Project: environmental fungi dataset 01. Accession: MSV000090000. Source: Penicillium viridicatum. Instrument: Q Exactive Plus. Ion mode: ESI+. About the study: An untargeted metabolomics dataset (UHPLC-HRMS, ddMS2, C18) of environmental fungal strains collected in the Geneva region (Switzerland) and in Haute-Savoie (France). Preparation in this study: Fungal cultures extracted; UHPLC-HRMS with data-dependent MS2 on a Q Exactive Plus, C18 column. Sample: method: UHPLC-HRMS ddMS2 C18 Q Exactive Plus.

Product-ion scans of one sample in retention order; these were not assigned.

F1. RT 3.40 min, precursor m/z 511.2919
55.0551 123
72.0816 897
120.0812 999
166.0864 107
219.1497 537
247.1439 277
265.1543 193
346.2132 35
383.6593 30
511.2931 831

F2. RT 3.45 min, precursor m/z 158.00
78.9978 155
97.0082 496
102.0919 48
106.9925 293
125.0029 999
139.0185 47
148.0188 32
158.0032 28

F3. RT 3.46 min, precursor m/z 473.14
65.0395 43
121.0285 59
149.0236 776
175.0397 34
193.0498 267
341.0664 86
359.0760 66
385.0916 228
429.1187 209
473.1447 999

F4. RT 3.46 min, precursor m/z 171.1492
55.0551 96
69.0708 48
72.0452 562
83.0863 157
89.0716 566
97.0082 55
126.9557 41
130.0080 37
148.0181 44
171.1494 999

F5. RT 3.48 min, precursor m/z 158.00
78.9978 151
97.0082 498
102.0919 34
106.9925 284
125.0029 999
139.0184 43
148.0187 34
158.0031 28

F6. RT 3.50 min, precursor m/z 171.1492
55.0552 107
66.0494 53
69.0707 50
72.0452 545
83.0863 149
89.0716 605
97.0082 63
126.9562 54
148.0185 72
171.1493 999

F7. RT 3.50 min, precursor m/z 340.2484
67.0551 39
69.0707 35
90.0556 999
93.0705 45
95.0860 25
135.0802 27
135.1176 25
205.1954 33
251.2009 102
340.2485 759

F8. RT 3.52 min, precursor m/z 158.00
78.9978 155
97.0082 496
102.0919 31
106.9925 288
125.0029 999
139.0183 36
148.0186 28
158.0029 30

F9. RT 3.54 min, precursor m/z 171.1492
55.0551 117
69.0707 53
72.0452 540
83.0863 173
89.0716 679
97.0082 54
126.9556 39
130.0082 37
148.0188 69
171.1494 999

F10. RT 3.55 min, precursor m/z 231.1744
129.0701 121
131.0858 110
145.1015 215
157.1014 129
159.1171 99
185.1328 213
187.1484 999
201.1640 314
213.1642 174
231.1746 129

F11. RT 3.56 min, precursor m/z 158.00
78.9978 144
97.0082 489
102.0919 25
106.9925 278
125.0029 999
139.0185 41
148.0187 30
158.0031 30

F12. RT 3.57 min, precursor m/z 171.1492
55.0551 113
69.0708 46
72.0452 618
83.0862 142
89.0716 582
97.0081 67
126.9556 35
130.0083 35
148.0183 71
171.1494 999
